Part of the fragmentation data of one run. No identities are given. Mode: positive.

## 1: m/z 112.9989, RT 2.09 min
51.938   4.7
55.976   5.7
57.032   9.0
58.993   10.0
60.046   4.2
60.987   7.4
70.027   4.4
70.065   3.9
71.929   17.3
72.044   4.4
72.936   18.7
72.983   6.0
72.995   4.2
73.931   4.3
74.927   6.8
75.001   13.1
75.023   6.0
82.979   5.2
85.942   4.3
88.929   3.5
88.976   4.6
94.989   100.0
96.027   3.5
98.057   4.7
113.000   50.7

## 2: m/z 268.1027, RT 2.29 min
64.017   4.2
136.062   8.5
137.046   69.9
138.046   6.6
227.953   11.9
268.103   100.0

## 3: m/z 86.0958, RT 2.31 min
51.939   5.3
55.957   36.5
56.943   7.8
57.057   14.2
59.988   6.8
60.986   100.0
61.983   10.4
68.993   6.7
69.073   3.5
70.027   7.4
71.928   18.3
75.026   4.9
81.940   3.6
86.097   13.2

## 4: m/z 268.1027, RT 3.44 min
64.016   8.3
136.063   6.4
137.045   39.1
138.049   4.2
227.955   9.3
268.103   100.0

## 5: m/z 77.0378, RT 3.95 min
51.023   40.0
51.983   3.7
52.027   5.9
53.039   6.1
55.945   7.1
59.031   4.5
60.072   2.7
60.976   7.6
61.036   5.6
62.960   5.5
64.000   3.6
77.038   100.0

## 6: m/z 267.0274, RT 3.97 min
55.018   4.4
64.016   19.2
67.981   11.2
71.011   4.9
81.996   3.3
101.950   6.1
115.076   3.1
128.949   3.2
133.046   5.1
136.062   100.0
137.045   5.0
137.065   6.6
141.094   3.1
160.043   50.0
161.045   4.5
173.148   5.0
174.927   3.1
176.992   4.7
178.066   5.0
186.024   7.8
204.032   37.0
205.033   10.6
209.102   4.3
234.050   3.1
250.909   3.4

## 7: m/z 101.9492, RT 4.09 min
59.048   2.1
60.986   1.8
61.007   6.3
62.983   2.6
64.016   7.0
75.974   2.4
77.040   4.3
84.956   3.6
84.978   2.0
101.950   100.0

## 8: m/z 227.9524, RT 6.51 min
58.063   4.7
59.059   5.5
60.042   4.5
60.080   4.7
61.039   11.9
64.016   100.0
74.098   3.0
109.064   6.2
125.129   3.2
155.070   7.3
169.086   30.8
170.085   7.8
171.101   41.0
172.107   3.6
185.976   3.5
185.996   3.8
186.925   4.0
187.988   3.1
198.990   3.0
211.166   3.0
212.053   3.8
213.111   7.8
227.953   21.8

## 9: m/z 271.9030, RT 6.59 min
59.059   7.1
81.033   7.0
86.095   6.4
102.091   4.9
107.966   100.0
109.068   4.3
115.072   6.3
127.070   4.6
139.074   3.8
169.083   9.2
197.073   7.1
199.097   5.5
209.037   3.6
213.113   4.3
215.086   3.9
215.131   4.3
227.037   3.4
227.127   9.7
229.954   4.2
230.096   4.5
232.006   4.4
233.908   6.2
233.955   3.3
237.146   8.3
239.087   5.2
253.209   7.5
255.153   3.4
271.904   76.8

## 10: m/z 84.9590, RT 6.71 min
55.003   0.8
55.957   4.0
56.047   1.3
56.940   0.7
69.071   1.4
69.097   1.3
69.992   2.8
84.960   100.0

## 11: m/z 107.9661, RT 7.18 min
83.086   0.8
107.966   100.0

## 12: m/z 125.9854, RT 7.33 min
55.934   12.2
59.013   4.9
69.068   10.3
79.012   3.0
81.070   8.0
82.072   3.1
83.084   14.3
84.043   3.3
84.083   3.8
84.959   100.0
85.971   13.3
86.963   7.4
88.017   5.0
88.981   4.5
95.052   6.5
96.958   4.8
101.947   4.6
109.063   7.9

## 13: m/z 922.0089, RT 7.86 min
120.081   19.2
179.033   1.9
229.922   8.4
356.103   17.3
499.818   5.1
789.982   7.0
922.003   100.0

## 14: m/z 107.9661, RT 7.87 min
66.017   2.0
68.996   2.8
71.049   3.5
81.071   4.1
82.069   1.4
83.083   3.2
107.967   100.0

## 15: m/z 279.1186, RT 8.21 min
55.054   21.5
59.047   11.4
59.060   11.2
69.042   10.3
81.068   10.3
83.048   7.6
97.103   8.0
98.067   8.5
99.042   9.8
101.060   9.5
107.967   22.8
108.963   9.5
111.044   12.1
112.078   10.2
113.060   11.3
114.089   11.3
115.076   14.2
119.087   8.6
123.044   19.8
126.061   13.4
126.096   7.7
151.036   8.8
153.024   14.9
175.111   13.9
177.123   9.6
179.103   10.4
183.063   14.2
191.065   8.6
191.100   13.5
209.078   10.6
217.119   11.1
233.079   12.5
233.115   17.8
261.105   10.1
262.106   7.7
279.120   100.0

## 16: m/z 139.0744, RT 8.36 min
55.054   3.2
56.942   21.0
60.985   4.1
67.053   3.3
71.951   4.3
83.083   3.5
85.026   3.3
93.066   5.1
95.085   4.9
96.089   3.4
96.972   4.7
97.064   6.0
97.968   14.5
99.980   3.4
100.931   5.5
101.950   100.0
107.073   5.7
110.061   11.0
111.056   3.0
121.065   3.0
124.071   3.2
139.075   37.2

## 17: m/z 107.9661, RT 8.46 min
69.068   1.1
69.931   1.1
79.051   3.4
81.068   5.1
82.072   2.1
83.016   1.7
83.086   1.4
107.967   100.0

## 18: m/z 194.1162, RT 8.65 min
74.092   0.8
83.007   1.5
87.980   1.0
93.070   1.3
99.987   2.1
107.963   1.3
108.962   4.7
109.099   1.7
109.973   2.3
116.055   0.8
123.082   3.8
135.046   1.2
135.078   2.7
136.123   1.4
137.094   2.3
139.078   2.9
152.065   2.3
152.973   2.5
153.089   3.0
160.000   1.5
162.031   0.9
166.109   1.0
168.061   0.8
169.124   2.1
176.074   2.3
176.138   0.9
177.076   1.1
179.106   4.7
194.116   100.0

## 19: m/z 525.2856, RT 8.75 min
102.129   3.8
107.967   47.8
112.053   1.6
121.050   2.3
123.042   2.5
129.111   1.9
135.034   2.0
137.057   1.6
187.055   3.4
209.077   1.9
223.090   2.1
226.141   2.9
235.088   3.6
251.034   2.0
254.133   1.6
255.080   3.2
266.094   3.3
267.076   2.0
274.983   2.4
295.155   1.7
297.123   2.5
308.115   2.3
319.100   1.9
322.064   2.8
323.106   3.1
345.084   2.4
354.988   2.4
357.153   2.8
387.890   2.4
429.235   2.9
441.168   2.3
441.206   2.3
442.174   3.0
481.206   2.9
483.388   1.8
525.287   100.0

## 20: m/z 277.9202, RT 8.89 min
64.016   2.2
74.095   2.2
97.067   3.5
99.044   6.6
101.059   7.7
104.109   1.8
107.966   56.1
115.076   1.9
122.097   6.7
126.060   3.3
143.033   3.4
143.068   4.7
144.030   2.3
159.028   7.9
164.108   2.0
165.060   2.2
187.097   2.3
192.946   44.8
193.092   2.0
195.095   1.9
237.108   3.9
237.874   4.4
243.126   7.7
245.073   3.6
260.128   2.0
260.143   2.0
261.134   2.8
262.160   1.9
277.921   100.0

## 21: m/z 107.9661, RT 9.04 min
81.070   1.8
83.007   1.8
83.086   2.6
107.967   100.0

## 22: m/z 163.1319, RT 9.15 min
60.082   3.4
73.063   33.3
74.065   5.2
84.960   100.0
88.017   3.2
95.008   10.8
96.026   3.6
100.935   5.4
106.064   16.0
116.052   5.4
118.990   3.5
125.009   4.0
134.058   7.2
135.087   3.3
136.996   3.2
146.100   5.2

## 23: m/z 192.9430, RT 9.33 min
107.967   100.0
192.943   25.9

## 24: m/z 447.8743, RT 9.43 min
59.060   3.4
102.129   3.2
107.968   4.9
121.050   3.8
122.095   8.7
149.026   3.2
169.083   3.6
192.946   7.6
199.093   3.3
237.036   3.1
237.097   4.7
245.143   3.8
249.101   5.3
277.919   12.4
279.119   3.0
362.897   46.9
364.903   3.7
376.145   3.0
387.035   3.8
404.088   3.9
405.178   5.3
407.855   6.4
409.047   4.6
447.875   100.0

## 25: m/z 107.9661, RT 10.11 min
66.017   1.5
68.985   1.3
69.033   0.8
77.019   1.9
81.068   6.1
93.070   1.5
107.967   100.0

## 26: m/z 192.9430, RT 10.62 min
107.967   100.0
192.944   40.1

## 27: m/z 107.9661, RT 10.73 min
81.068   2.1
107.966   100.0

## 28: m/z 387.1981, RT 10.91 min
59.058   2.9
74.096   15.0
102.126   6.5
115.072   5.0
122.093   11.2
129.052   3.1
147.044   2.3
167.068   3.3
169.085   2.5
171.100   2.2
197.074   3.7
209.115   2.8
217.047   2.7
225.932   2.9
292.921   2.2
295.155   3.8
297.094   3.0
312.139   2.2
325.007   7.1
344.207   2.2
346.969   2.6
348.937   2.5
355.132   2.3
356.880   12.1
371.198   2.8
371.314   4.9
372.206   2.3
373.183   5.5
373.218   3.0
387.196   100.0

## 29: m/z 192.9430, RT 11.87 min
107.967   100.0
164.101   3.0
192.944   44.1

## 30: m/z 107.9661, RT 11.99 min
65.966   1.5
77.014   2.1
107.967   100.0

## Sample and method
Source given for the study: Homo sapiens
MS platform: 6545 Q-TOF LC/MS
Dataset: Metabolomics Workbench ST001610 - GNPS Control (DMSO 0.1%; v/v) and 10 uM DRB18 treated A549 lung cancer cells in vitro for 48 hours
